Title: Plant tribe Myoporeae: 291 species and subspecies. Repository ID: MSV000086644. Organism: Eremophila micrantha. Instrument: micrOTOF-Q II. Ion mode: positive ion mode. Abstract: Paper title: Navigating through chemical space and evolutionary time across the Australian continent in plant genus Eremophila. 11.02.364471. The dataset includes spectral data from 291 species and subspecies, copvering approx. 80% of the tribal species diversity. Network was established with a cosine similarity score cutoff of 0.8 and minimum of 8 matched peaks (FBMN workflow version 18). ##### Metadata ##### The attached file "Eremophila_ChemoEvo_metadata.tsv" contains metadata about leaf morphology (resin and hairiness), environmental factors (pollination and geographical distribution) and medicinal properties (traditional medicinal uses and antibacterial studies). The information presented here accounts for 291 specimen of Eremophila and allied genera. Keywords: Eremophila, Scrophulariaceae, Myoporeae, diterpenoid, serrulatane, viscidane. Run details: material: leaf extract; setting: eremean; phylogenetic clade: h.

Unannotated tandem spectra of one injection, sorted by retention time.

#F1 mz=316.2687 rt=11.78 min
| 67.0536 | 18 |,
| 69.0704 | 18 |,
| 81.0701 | 43 |,
| 91.0552 | 25 |,
| 93.0699 | 100 |,
| 95.0859 | 48 |,
| 105.0707 | 48 |,
| 107.0854 | 32 |,
| 119.0861 | 33 |,
| 131.0861 | 29 |,
| 133.1011 | 24 |,
| 145.1045 | 23 |,
| 147.1191 | 27 |,
| 157.0988 | 28 |,
| 159.1136 | 20 |,
| 161.1305 | 20 |,
| 183.1148 | 19 |,
| 253.1940 | 18 |

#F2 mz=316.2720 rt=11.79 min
| 81.0706 | 35 |,
| 91.0544 | 41 |,
| 93.0697 | 100 |,
| 95.0857 | 45 |,
| 105.0715 | 58 |,
| 107.0872 | 32 |,
| 109.1018 | 30 |,
| 119.0840 | 33 |,
| 121.1008 | 27 |,
| 131.0846 | 31 |,
| 133.1002 | 29 |,
| 137.0973 | 23 |,
| 145.0995 | 28 |,
| 147.1179 | 28 |,
| 157.1009 | 23 |,
| 159.1153 | 26 |,
| 161.1330 | 27 |,
| 171.1170 | 18 |

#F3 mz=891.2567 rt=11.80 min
| 325.0881 | 7 |,
| 325.1418 | 5 |,
| 421.1224 | 35 |,
| 422.1475 | 5 |,
| 554.4367 | 5 |,
| 745.2114 | 100 |,
| 745.6183 | 4 |,
| 746.2193 | 31 |,
| 747.2241 | 11 |,
| 747.3604 | 5 |

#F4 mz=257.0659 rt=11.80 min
| 103.0542 | 19 |,
| 107.0498 | 5 |,
| 131.0490 | 45 |,
| 132.0528 | 4 |,
| 151.0403 | 4 |,
| 153.0186 | 100 |,
| 154.0207 | 7 |

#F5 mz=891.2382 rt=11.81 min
| 325.0958 | 13 |,
| 421.1262 | 40 |,
| 422.1495 | 10 |,
| 584.2392 | 6 |,
| 745.2105 | 100 |,
| 746.2129 | 35 |,
| 747.2184 | 7 |,
| 747.2751 | 12 |,
| 747.4626 | 5 |

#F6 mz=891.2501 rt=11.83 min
| 85.0280 | 5 |,
| 325.0807 | 8 |,
| 421.1248 | 41 |,
| 422.1518 | 4 |,
| 742.3393 | 4 |,
| 745.2159 | 100 |,
| 746.2104 | 28 |,
| 747.2177 | 10 |,
| 748.3273 | 5 |,
| 826.6307 | 5 |

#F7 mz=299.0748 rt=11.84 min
| 67.0545 | 14 |,
| 69.0688 | 12 |,
| 79.0531 | 15 |,
| 81.0690 | 18 |,
| 91.0540 | 29 |,
| 93.0696 | 56 |,
| 95.0842 | 30 |,
| 105.0713 | 27 |,
| 107.0869 | 16 |,
| 109.1008 | 14 |,
| 119.0846 | 18 |,
| 131.0880 | 17 |,
| 145.1026 | 29 |,
| 147.1135 | 14 |,
| 157.1027 | 17 |,
| 159.1163 | 21 |,
| 171.1152 | 16 |,
| 195.0295 | 100 |

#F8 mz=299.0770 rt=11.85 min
| 79.0529 | 13 |,
| 81.0698 | 16 |,
| 91.0530 | 10 |,
| 93.0704 | 34 |,
| 95.0875 | 21 |,
| 105.0709 | 12 |,
| 107.0854 | 14 |,
| 119.0863 | 18 |,
| 121.1034 | 10 |,
| 131.0853 | 19 |,
| 133.1046 | 11 |,
| 145.0997 | 12 |,
| 147.1159 | 9 |,
| 159.1149 | 10 |,
| 169.1032 | 12 |,
| 195.0282 | 100 |,
| 196.0328 | 13 |,
| 255.2082 | 10 |

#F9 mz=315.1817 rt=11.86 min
| 81.0728 | 22 |,
| 91.0550 | 28 |,
| 93.0693 | 100 |,
| 95.0853 | 33 |,
| 105.0698 | 38 |,
| 107.0851 | 34 |,
| 109.1022 | 22 |,
| 119.0842 | 27 |,
| 121.1002 | 26 |,
| 131.0837 | 38 |,
| 133.0991 | 27 |,
| 145.1046 | 23 |,
| 147.1160 | 29 |,
| 157.0992 | 28 |,
| 167.0333 | 35 |,
| 171.1178 | 25 |,
| 177.0605 | 23 |,
| 183.1155 | 30 |

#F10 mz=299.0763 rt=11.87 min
| 69.0699 | 5 |,
| 79.0540 | 5 |,
| 81.0695 | 5 |,
| 91.0551 | 6 |,
| 93.0709 | 12 |,
| 95.0853 | 7 |,
| 105.0709 | 8 |,
| 119.0853 | 6 |,
| 121.1002 | 5 |,
| 131.0848 | 8 |,
| 135.1137 | 4 |,
| 145.1026 | 5 |,
| 147.1164 | 5 |,
| 157.1021 | 6 |,
| 193.0119 | 13 |,
| 195.0288 | 100 |,
| 196.0345 | 14 |,
| 255.2086 | 5 |

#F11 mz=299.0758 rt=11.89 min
| 67.0528 | 4 |,
| 79.0539 | 5 |,
| 81.0714 | 6 |,
| 91.0550 | 4 |,
| 93.0709 | 13 |,
| 95.0863 | 5 |,
| 105.0703 | 6 |,
| 107.0819 | 5 |,
| 119.0871 | 5 |,
| 145.1007 | 5 |,
| 147.1173 | 5 |,
| 193.0114 | 10 |,
| 195.0301 | 100 |,
| 196.0335 | 7 |

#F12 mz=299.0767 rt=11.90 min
| 79.0545 | 4 |,
| 81.0707 | 8 |,
| 91.0546 | 8 |,
| 93.0718 | 10 |,
| 95.0829 | 8 |,
| 105.0699 | 9 |,
| 107.0860 | 5 |,
| 119.0866 | 5 |,
| 131.0824 | 5 |,
| 143.0866 | 5 |,
| 145.1030 | 7 |,
| 147.1147 | 6 |,
| 169.1021 | 4 |,
| 171.1168 | 7 |,
| 183.1154 | 4 |,
| 193.0118 | 12 |,
| 195.0290 | 100 |,
| 196.0341 | 9 |

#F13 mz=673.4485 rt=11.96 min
| 109.1012 | 10 |,
| 127.1132 | 7 |,
| 149.0618 | 5 |,
| 187.1477 | 9 |,
| 189.0902 | 10 |,
| 199.1510 | 6 |,
| 231.1400 | 5 |,
| 245.1539 | 36 |,
| 246.1551 | 10 |,
| 255.2109 | 44 |,
| 273.2220 | 40 |,
| 274.2231 | 7 |,
| 283.2077 | 10 |,
| 299.2030 | 6 |,
| 300.1965 | 8 |,
| 301.2158 | 100 |,
| 302.2206 | 24 |,
| 319.2238 | 10 |

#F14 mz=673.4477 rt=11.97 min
| 109.1013 | 9 |,
| 127.1130 | 4 |,
| 187.1499 | 4 |,
| 189.0919 | 8 |,
| 231.1358 | 4 |,
| 245.1530 | 38 |,
| 246.1610 | 8 |,
| 255.2104 | 30 |,
| 256.2156 | 6 |,
| 259.1700 | 4 |,
| 273.2213 | 30 |,
| 274.2297 | 5 |,
| 283.2067 | 12 |,
| 299.2001 | 6 |,
| 301.2158 | 100 |,
| 302.2202 | 21 |,
| 319.2242 | 10 |

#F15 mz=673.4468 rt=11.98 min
| 109.1011 | 10 |,
| 127.1100 | 6 |,
| 187.1479 | 5 |,
| 189.0915 | 7 |,
| 191.1050 | 4 |,
| 231.1364 | 4 |,
| 245.1535 | 41 |,
| 246.1578 | 8 |,
| 255.2101 | 31 |,
| 256.2160 | 6 |,
| 273.2207 | 32 |,
| 274.2243 | 7 |,
| 283.2071 | 11 |,
| 301.2158 | 100 |,
| 302.2203 | 18 |,
| 319.2275 | 8 |

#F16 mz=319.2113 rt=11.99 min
| 71.0493 | 26 |,
| 81.0683 | 22 |,
| 91.0545 | 13 |,
| 93.0695 | 27 |,
| 95.0850 | 15 |,
| 105.0699 | 33 |,
| 107.0854 | 28 |,
| 109.1011 | 20 |,
| 127.1129 | 32 |,
| 131.0880 | 21 |,
| 133.1023 | 31 |,
| 135.1165 | 15 |,
| 143.0862 | 20 |,
| 145.1011 | 40 |,
| 185.1333 | 14 |,
| 187.1468 | 100 |,
| 188.1493 | 20 |,
| 199.1465 | 19 |

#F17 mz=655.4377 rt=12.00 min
| 109.1021 | 11 |,
| 127.1110 | 6 |,
| 149.0558 | 7 |,
| 189.0917 | 16 |,
| 199.1462 | 8 |,
| 245.1567 | 43 |,
| 246.1655 | 12 |,
| 255.2094 | 38 |,
| 256.2133 | 9 |,
| 259.1660 | 8 |,
| 273.2205 | 24 |,
| 283.2016 | 12 |,
| 283.2484 | 9 |,
| 299.1982 | 6 |,
| 301.2149 | 100 |,
| 302.2236 | 18 |,
| 319.2328 | 9 |,
| 320.2473 | 9 |

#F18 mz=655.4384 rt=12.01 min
| 109.1013 | 9 |,
| 135.1109 | 6 |,
| 173.1270 | 7 |,
| 189.0914 | 14 |,
| 199.1456 | 6 |,
| 231.1385 | 7 |,
| 245.1571 | 45 |,
| 246.1575 | 11 |,
| 255.2102 | 60 |,
| 256.2110 | 12 |,
| 257.2241 | 6 |,
| 259.1650 | 13 |,
| 273.2153 | 33 |,
| 283.2057 | 16 |,
| 284.1969 | 7 |,
| 301.2191 | 100 |,
| 302.2181 | 23 |,
| 319.2240 | 19 |

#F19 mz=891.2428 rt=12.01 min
| 325.0929 | 7 |,
| 421.1262 | 32 |,
| 422.1325 | 6 |,
| 745.2083 | 100 |,
| 746.2139 | 44 |,
| 747.2197 | 11 |

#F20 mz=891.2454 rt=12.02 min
| 325.0918 | 5 |,
| 421.1270 | 28 |,
| 422.1329 | 7 |,
| 745.2126 | 100 |,
| 746.2159 | 37 |,
| 747.2134 | 8 |

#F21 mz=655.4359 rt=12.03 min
| 109.0988 | 13 |,
| 149.0579 | 7 |,
| 177.0818 | 6 |,
| 187.1447 | 10 |,
| 189.0935 | 10 |,
| 233.1454 | 7 |,
| 245.1540 | 39 |,
| 246.1582 | 8 |,
| 255.2102 | 32 |,
| 256.2154 | 14 |,
| 259.1615 | 8 |,
| 273.2204 | 25 |,
| 273.2575 | 10 |,
| 283.2068 | 14 |,
| 301.2150 | 100 |,
| 302.2123 | 25 |,
| 302.2599 | 10 |,
| 319.2342 | 14 |

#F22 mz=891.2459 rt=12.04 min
| 325.0891 | 6 |,
| 421.1282 | 27 |,
| 422.1319 | 5 |,
| 745.2106 | 100 |,
| 746.2118 | 39 |,
| 747.2178 | 12 |

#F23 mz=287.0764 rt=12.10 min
| 68.9987 | 5 |,
| 91.0560 | 9 |,
| 105.0372 | 24 |,
| 125.0198 | 5 |,
| 141.0527 | 12 |,
| 153.0206 | 5 |,
| 163.0383 | 22 |,
| 167.0345 | 100 |,
| 181.0208 | 8 |,
| 213.0943 | 38 |,
| 214.0979 | 5 |,
| 231.2086 | 4 |,
| 241.0868 | 16 |,
| 254.0528 | 4 |,
| 269.0731 | 6 |,
| 269.1762 | 5 |

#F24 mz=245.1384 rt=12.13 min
| 79.0536 | 26 |,
| 81.0695 | 20 |,
| 91.0548 | 28 |,
| 93.0694 | 27 |,
| 95.0861 | 42 |,
| 105.0705 | 36 |,
| 107.0855 | 41 |,
| 117.0716 | 29 |,
| 119.0853 | 32 |,
| 129.0715 | 15 |,
| 131.0863 | 26 |,
| 143.0854 | 56 |,
| 145.1016 | 53 |,
| 157.1017 | 100 |,
| 158.1038 | 20 |,
| 159.1158 | 50 |,
| 185.0952 | 20 |,
| 199.1477 | 57 |

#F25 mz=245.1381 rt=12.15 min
| 79.0539 | 27 |,
| 91.0559 | 36 |,
| 93.0702 | 27 |,
| 95.0871 | 47 |,
| 105.0692 | 36 |,
| 107.0860 | 38 |,
| 117.0705 | 27 |,
| 119.0867 | 18 |,
| 129.0715 | 16 |,
| 131.0858 | 33 |,
| 143.0856 | 56 |,
| 145.1005 | 58 |,
| 157.1017 | 100 |,
| 159.1164 | 47 |,
| 171.1166 | 18 |,
| 185.0964 | 20 |,
| 189.0938 | 18 |,
| 199.1478 | 68 |

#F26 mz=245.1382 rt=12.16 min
| 81.0695 | 19 |,
| 91.0537 | 37 |,
| 93.0693 | 38 |,
| 95.0858 | 40 |,
| 105.0695 | 42 |,
| 107.0850 | 40 |,
| 117.0700 | 28 |,
| 119.0852 | 24 |,
| 129.0704 | 20 |,
| 131.0853 | 38 |,
| 143.0856 | 60 |,
| 145.1029 | 52 |,
| 149.0598 | 19 |,
| 157.1016 | 100 |,
| 159.1162 | 54 |,
| 185.0970 | 22 |,
| 189.0914 | 22 |,
| 199.1481 | 67 |

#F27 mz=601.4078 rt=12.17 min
| 109.1016 | 19 |,
| 137.1338 | 12 |,
| 147.1166 | 12 |,
| 189.0928 | 15 |,
| 199.1487 | 14 |,
| 227.1634 | 10 |,
| 231.1393 | 18 |,
| 245.1515 | 100 |,
| 246.1572 | 12 |,
| 255.2084 | 25 |,
| 283.2039 | 19 |,
| 301.2128 | 23 |,
| 537.4200 | 18 |,
| 555.4261 | 13 |,
| 565.4044 | 36 |,
| 566.4034 | 31 |,
| 583.4167 | 38 |,
| 584.4230 | 17 |

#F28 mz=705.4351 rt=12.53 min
| 95.0870 | 17 |,
| 105.0714 | 22 |,
| 107.0855 | 28 |,
| 109.0997 | 15 |,
| 119.0846 | 14 |,
| 121.1007 | 17 |,
| 125.0970 | 100 |,
| 145.0985 | 17 |,
| 147.1174 | 31 |,
| 149.0633 | 17 |,
| 177.0928 | 18 |,
| 201.1632 | 23 |,
| 213.1640 | 34 |,
| 229.1595 | 15 |,
| 241.1586 | 16 |,
| 259.1733 | 64 |,
| 301.2152 | 21 |,
| 317.2103 | 19 |

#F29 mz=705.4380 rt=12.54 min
| 105.0677 | 16 |,
| 107.0858 | 64 |,
| 109.1022 | 19 |,
| 125.0950 | 100 |,
| 131.0827 | 14 |,
| 133.0983 | 19 |,
| 145.1013 | 19 |,
| 147.1145 | 25 |,
| 149.0614 | 22 |,
| 191.1033 | 23 |,
| 201.1649 | 28 |,
| 213.1652 | 32 |,
| 253.1967 | 13 |,
| 259.1698 | 50 |,
| 260.1701 | 16 |,
| 299.1928 | 17 |,
| 301.2151 | 20 |,
| 317.2004 | 14 |

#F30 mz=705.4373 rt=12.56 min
| 81.0696 | 22 |,
| 105.0697 | 29 |,
| 107.0855 | 55 |,
| 109.1019 | 16 |,
| 125.0955 | 100 |,
| 133.0989 | 15 |,
| 143.1046 | 17 |,
| 147.1124 | 21 |,
| 148.1204 | 16 |,
| 173.1342 | 15 |,
| 175.1113 | 22 |,
| 187.1474 | 22 |,
| 191.1039 | 14 |,
| 201.1646 | 30 |,
| 213.1608 | 41 |,
| 231.1743 | 18 |,
| 259.1693 | 70 |,
| 299.1977 | 17 |

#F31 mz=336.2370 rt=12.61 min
| 81.0693 | 100 |,
| 93.0691 | 46 |,
| 95.0865 | 46 |,
| 105.0690 | 35 |,
| 107.0854 | 40 |,
| 109.0995 | 27 |,
| 119.0861 | 28 |,
| 121.1010 | 40 |,
| 131.0840 | 44 |,
| 133.1021 | 30 |,
| 135.1180 | 29 |,
| 145.1017 | 38 |,
| 159.1158 | 31 |,
| 171.1166 | 30 |,
| 187.1486 | 40 |,
| 199.1465 | 43 |,
| 255.2079 | 28 |,
| 283.2078 | 35 |

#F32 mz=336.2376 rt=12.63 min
| 81.0695 | 100 |,
| 93.0698 | 51 |,
| 95.0852 | 57 |,
| 105.0714 | 38 |,
| 107.0857 | 53 |,
| 109.1015 | 47 |,
| 119.0851 | 41 |,
| 121.1011 | 31 |,
| 131.0863 | 48 |,
| 133.1014 | 52 |,
| 145.1004 | 39 |,
| 147.1153 | 38 |,
| 157.1004 | 35 |,
| 171.1172 | 40 |,
| 187.1502 | 32 |,
| 197.1329 | 32 |,
| 255.2079 | 37 |,
| 283.2050 | 43 |

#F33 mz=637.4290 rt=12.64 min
| 71.0523 | 5 |,
| 81.0684 | 13 |,
| 121.1023 | 5 |,
| 133.0993 | 5 |,
| 145.1024 | 4 |,
| 161.1285 | 4 |,
| 255.2113 | 10 |,
| 265.1928 | 13 |,
| 273.2170 | 10 |,
| 283.2068 | 55 |,
| 284.2114 | 13 |,
| 301.2189 | 100 |,
| 302.2212 | 18 |,
| 302.2687 | 7 |

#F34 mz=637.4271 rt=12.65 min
| 81.0703 | 5 |,
| 95.0859 | 4 |,
| 131.0499 | 5 |,
| 175.1562 | 5 |,
| 187.1478 | 8 |,
| 213.1622 | 7 |,
| 221.1549 | 6 |,
| 255.2075 | 22 |,
| 256.2081 | 9 |,
| 265.1950 | 12 |,
| 266.2020 | 5 |,
| 271.1981 | 5 |,
| 273.2222 | 14 |,
| 274.2283 | 5 |,
| 283.2071 | 53 |,
| 284.2119 | 11 |,
| 301.2161 | 100 |,
| 302.2208 | 19 |

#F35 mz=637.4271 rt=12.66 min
| 81.0689 | 7 |,
| 121.1007 | 5 |,
| 131.0491 | 5 |,
| 147.1170 | 4 |,
| 149.0950 | 5 |,
| 159.1182 | 6 |,
| 161.0890 | 5 |,
| 187.1475 | 4 |,
| 197.1311 | 6 |,
| 199.1521 | 4 |,
| 213.1648 | 4 |,
| 255.2098 | 18 |,
| 265.1952 | 12 |,
| 273.2176 | 11 |,
| 283.2047 | 37 |,
| 284.2107 | 7 |,
| 301.2158 | 100 |,
| 302.2194 | 24 |

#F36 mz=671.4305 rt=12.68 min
| 81.0713 | 6 |,
| 95.0864 | 6 |,
| 107.0857 | 6 |,
| 109.0977 | 7 |,
| 125.0960 | 10 |,
| 131.0848 | 6 |,
| 133.1007 | 6 |,
| 173.1367 | 6 |,
| 201.1612 | 10 |,
| 213.1621 | 14 |,
| 255.2051 | 13 |,
| 259.1672 | 10 |,
| 259.2121 | 6 |,
| 273.2239 | 9 |,
| 283.2052 | 43 |,
| 299.2033 | 7 |,
| 301.2140 | 100 |,
| 302.2159 | 23 |

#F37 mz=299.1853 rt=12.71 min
| 79.0536 | 48 |,
| 81.0700 | 100 |,
| 91.0536 | 53 |,
| 93.0709 | 78 |,
| 95.0861 | 54 |,
| 105.0696 | 58 |,
| 107.0849 | 73 |,
| 109.1024 | 48 |,
| 119.0861 | 40 |,
| 131.0891 | 31 |,
| 133.1018 | 32 |,
| 143.0879 | 49 |,
| 145.1034 | 65 |,
| 157.1000 | 41 |,
| 159.1192 | 36 |,
| 185.1316 | 48 |,
| 197.1332 | 33 |,
| 255.2130 | 34 |

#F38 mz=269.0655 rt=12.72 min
| 103.0569 | 18 |,
| 105.0702 | 15 |,
| 133.0957 | 13 |,
| 145.0974 | 17 |,
| 152.0930 | 16 |,
| 163.0401 | 18 |,
| 165.0704 | 14 |,
| 167.0335 | 74 |,
| 175.1084 | 15 |,
| 182.1039 | 14 |,
| 187.1434 | 13 |,
| 198.0613 | 14 |,
| 213.0906 | 100 |,
| 213.1727 | 15 |,
| 214.0932 | 17 |,
| 241.1255 | 13 |,
| 254.0583 | 37 |,
| 267.0553 | 13 |

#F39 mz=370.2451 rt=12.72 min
| 95.0852 | 44 |,
| 105.0720 | 21 |,
| 107.0891 | 21 |,
| 109.1032 | 66 |,
| 119.0836 | 22 |,
| 135.1213 | 21 |,
| 145.1033 | 24 |,
| 147.1178 | 17 |,
| 149.0584 | 35 |,
| 159.1162 | 30 |,
| 175.0730 | 22 |,
| 189.0949 | 24 |,
| 199.1472 | 52 |,
| 227.1398 | 21 |,
| 245.1546 | 100 |,
| 246.1554 | 26 |,
| 255.2100 | 44 |,
| 301.2200 | 24 |

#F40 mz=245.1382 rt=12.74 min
| 67.0527 | 24 |,
| 81.0695 | 29 |,
| 91.0548 | 31 |,
| 93.0699 | 27 |,
| 95.0869 | 45 |,
| 105.0727 | 26 |,
| 107.0878 | 37 |,
| 117.0693 | 38 |,
| 129.0676 | 36 |,
| 131.0862 | 42 |,
| 143.0861 | 52 |,
| 145.1034 | 63 |,
| 157.1025 | 100 |,
| 159.1182 | 45 |,
| 171.1092 | 19 |,
| 185.0950 | 22 |,
| 189.0932 | 25 |,
| 199.1501 | 53 |

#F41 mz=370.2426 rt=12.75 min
| 81.0692 | 10 |,
| 93.0707 | 10 |,
| 95.0852 | 21 |,
| 107.0849 | 12 |,
| 109.1016 | 41 |,
| 121.1001 | 13 |,
| 145.1016 | 12 |,
| 149.0600 | 16 |,
| 159.1171 | 22 |,
| 175.0763 | 11 |,
| 189.0902 | 18 |,
| 199.1487 | 40 |,
| 203.1058 | 11 |,
| 227.1426 | 20 |,
| 245.1542 | 100 |,
| 246.1588 | 19 |,
| 255.2111 | 33 |,
| 301.2158 | 23 |

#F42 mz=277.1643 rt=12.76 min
| 79.0543 | 32 |,
| 81.0705 | 48 |,
| 91.0541 | 35 |,
| 93.0695 | 54 |,
| 95.0862 | 35 |,
| 105.0700 | 75 |,
| 121.0989 | 31 |,
| 131.0841 | 80 |,
| 133.1004 | 50 |,
| 143.0850 | 31 |,
| 145.1002 | 53 |,
| 147.1165 | 27 |,
| 157.1028 | 55 |,
| 159.1185 | 34 |,
| 171.1182 | 35 |,
| 213.1636 | 100 |,
| 231.1742 | 41 |,
| 259.1666 | 32 |

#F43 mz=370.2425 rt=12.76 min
| 81.0710 | 11 |,
| 95.0850 | 21 |,
| 105.0707 | 9 |,
| 109.1003 | 43 |,
| 135.1165 | 13 |,
| 149.0595 | 20 |,
| 159.1170 | 16 |,
| 173.1312 | 10 |,
| 189.0916 | 22 |,
| 199.1481 | 35 |,
| 219.1377 | 11 |,
| 227.1422 | 19 |,
| 233.1574 | 10 |,
| 245.1530 | 100 |,
| 246.1591 | 16 |,
| 255.2100 | 30 |,
| 283.2071 | 12 |,
| 301.2165 | 29 |

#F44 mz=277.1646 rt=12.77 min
| 81.0702 | 60 |,
| 85.0640 | 26 |,
| 91.0564 | 35 |,
| 93.0707 | 36 |,
| 95.0838 | 41 |,
| 105.0709 | 51 |,
| 107.0850 | 38 |,
| 109.0990 | 29 |,
| 119.0857 | 36 |,
| 121.1009 | 34 |,
| 131.0859 | 68 |,
| 133.1004 | 45 |,
| 145.1005 | 42 |,
| 157.1022 | 57 |,
| 171.1181 | 29 |,
| 213.1657 | 100 |,
| 214.1656 | 29 |,
| 231.1743 | 57 |

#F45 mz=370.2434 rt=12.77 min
| 93.0682 | 10 |,
| 95.0846 | 20 |,
| 105.0703 | 11 |,
| 107.0848 | 12 |,
| 109.1016 | 45 |,
| 135.1167 | 12 |,
| 145.1014 | 15 |,
| 149.0600 | 16 |,
| 159.1171 | 19 |,
| 189.0906 | 19 |,
| 199.1487 | 41 |,
| 227.1423 | 19 |,
| 231.1335 | 11 |,
| 233.1558 | 13 |,
| 245.1548 | 100 |,
| 246.1559 | 18 |,
| 255.2108 | 29 |,
| 301.2170 | 29 |

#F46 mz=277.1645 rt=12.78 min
| 81.0689 | 52 |,
| 91.0544 | 29 |,
| 93.0693 | 30 |,
| 95.0847 | 41 |,
| 105.0700 | 64 |,
| 107.0863 | 28 |,
| 119.0855 | 28 |,
| 121.1036 | 24 |,
| 131.0852 | 69 |,
| 133.1014 | 46 |,
| 143.0857 | 36 |,
| 145.1011 | 47 |,
| 157.0998 | 66 |,
| 159.1169 | 26 |,
| 171.1176 | 25 |,
| 213.1642 | 100 |,
| 214.1684 | 21 |,
| 231.1728 | 47 |

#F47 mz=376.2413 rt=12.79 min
| 109.0993 | 26 |,
| 121.1030 | 23 |,
| 131.0508 | 24 |,
| 131.0891 | 23 |,
| 159.1178 | 24 |,
| 209.1331 | 43 |,
| 210.1251 | 23 |,
| 213.2139 | 23 |,
| 245.1394 | 31 |,
| 274.1857 | 24 |,
| 275.1738 | 49 |,
| 292.2057 | 100 |,
| 293.1855 | 68 |,
| 302.1839 | 81 |,
| 303.1832 | 39 |,
| 317.2177 | 43 |,
| 325.1778 | 73 |,
| 343.1840 | 43 |

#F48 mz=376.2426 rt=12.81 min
| 208.1407 | 11 |,
| 209.1276 | 55 |,
| 210.1330 | 7 |,
| 218.1281 | 10 |,
| 219.1058 | 13 |,
| 261.2067 | 7 |,
| 275.1801 | 13 |,
| 276.1678 | 7 |,
| 292.2023 | 72 |,
| 293.1888 | 90 |,
| 294.1850 | 17 |,
| 302.1876 | 100 |,
| 303.1805 | 21 |,
| 303.2638 | 7 |,
| 325.1719 | 22 |,
| 343.2010 | 13 |,
| 358.2484 | 16 |,
| 359.2374 | 7 |

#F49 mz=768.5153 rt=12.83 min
| 376.2568 | 100 |,
| 377.2653 | 24 |,
| 378.2763 | 7 |,
| 393.2856 | 73 |,
| 394.2847 | 14 |,
| 395.2767 | 4 |

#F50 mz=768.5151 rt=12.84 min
| 376.2563 | 100 |,
| 377.2556 | 29 |,
| 393.2858 | 76 |,
| 394.2859 | 22 |,
| 395.2927 | 5 |

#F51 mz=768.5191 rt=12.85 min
| 376.2599 | 100 |,
| 377.2605 | 27 |,
| 393.2881 | 72 |,
| 394.2817 | 20 |

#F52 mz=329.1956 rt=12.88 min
| 91.0543 | 39 |,
| 93.0697 | 100 |,
| 95.0847 | 35 |,
| 107.0868 | 29 |,
| 119.0857 | 27 |,
| 121.1020 | 37 |,
| 131.0839 | 32 |,
| 135.1124 | 24 |,
| 143.0873 | 34 |,
| 145.1011 | 46 |,
| 157.1060 | 36 |,
| 159.1136 | 27 |,
| 185.0949 | 33 |,
| 187.1152 | 25 |,
| 213.1304 | 25 |,
| 241.1926 | 46 |,
| 251.1783 | 43 |,
| 269.1892 | 33 |

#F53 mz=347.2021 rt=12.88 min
| 93.0702 | 100 |,
| 95.0849 | 45 |,
| 105.0689 | 34 |,
| 107.0858 | 49 |,
| 109.1017 | 46 |,
| 119.0865 | 34 |,
| 121.1011 | 40 |,
| 131.0857 | 47 |,
| 133.1020 | 33 |,
| 145.1015 | 55 |,
| 185.1304 | 32 |,
| 203.1084 | 42 |,
| 229.1267 | 32 |,
| 241.1954 | 95 |,
| 251.1794 | 35 |,
| 269.1909 | 60 |,
| 279.1775 | 31 |,
| 297.1861 | 29 |

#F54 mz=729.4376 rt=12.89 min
| 297.1822 | 8 |,
| 301.2198 | 5 |,
| 329.2108 | 100 |,
| 330.2142 | 21 |,
| 347.2222 | 37 |,
| 348.2277 | 12 |

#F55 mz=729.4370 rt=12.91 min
| 297.1875 | 5 |,
| 301.2147 | 4 |,
| 329.2113 | 100 |,
| 330.2139 | 20 |,
| 347.2214 | 41 |,
| 348.2244 | 10 |

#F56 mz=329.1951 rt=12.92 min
| 81.0696 | 34 |,
| 91.0549 | 28 |,
| 93.0700 | 100 |,
| 95.0851 | 39 |,
| 105.0699 | 28 |,
| 119.0853 | 53 |,
| 121.0661 | 35 |,
| 121.1015 | 35 |,
| 133.1007 | 28 |,
| 145.1013 | 58 |,
| 147.0803 | 27 |,
| 157.1011 | 31 |,
| 159.1152 | 31 |,
| 185.1337 | 37 |,
| 209.1322 | 28 |,
| 241.1965 | 44 |,
| 251.1806 | 40 |,
| 269.1893 | 50 |

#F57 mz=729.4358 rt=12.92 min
| 297.1849 | 6 |,
| 329.2109 | 100 |,
| 330.2141 | 21 |,
| 347.2222 | 42 |,
| 348.2243 | 10 |

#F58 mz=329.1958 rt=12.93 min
| 81.0702 | 34 |,
| 93.0699 | 100 |,
| 95.0855 | 33 |,
| 105.0703 | 42 |,
| 107.0860 | 30 |,
| 119.0856 | 45 |,
| 121.0648 | 41 |,
| 121.1003 | 38 |,
| 133.1002 | 34 |,
| 145.0996 | 49 |,
| 157.1013 | 37 |,
| 159.1158 | 30 |,
| 171.1174 | 37 |,
| 185.1332 | 41 |,
| 209.1316 | 34 |,
| 241.1944 | 55 |,
| 251.1800 | 46 |,
| 269.1892 | 49 |

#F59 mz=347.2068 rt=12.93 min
| 93.0699 | 100 |,
| 95.0864 | 40 |,
| 105.0699 | 39 |,
| 107.0846 | 34 |,
| 109.1009 | 34 |,
| 119.0852 | 43 |,
| 121.1008 | 30 |,
| 131.0854 | 32 |,
| 145.1013 | 62 |,
| 147.1152 | 31 |,
| 157.1005 | 32 |,
| 185.1314 | 35 |,
| 203.1093 | 36 |,
| 241.1934 | 83 |,
| 251.1802 | 48 |,
| 269.1920 | 64 |,
| 279.1727 | 35 |,
| 297.1829 | 39 |

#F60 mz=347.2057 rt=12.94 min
| 81.0701 | 31 |,
| 93.0704 | 99 |,
| 95.0856 | 47 |,
| 107.0849 | 37 |,
| 119.0862 | 44 |,
| 121.1001 | 46 |,
| 131.0853 | 32 |,
| 133.1017 | 40 |,
| 145.1022 | 45 |,
| 159.1171 | 35 |,
| 171.1156 | 33 |,
| 185.1309 | 41 |,
| 199.1444 | 31 |,
| 241.1951 | 100 |,
| 251.1803 | 46 |,
| 269.1899 | 70 |,
| 279.1748 | 39 |,
| 297.1877 | 36 |
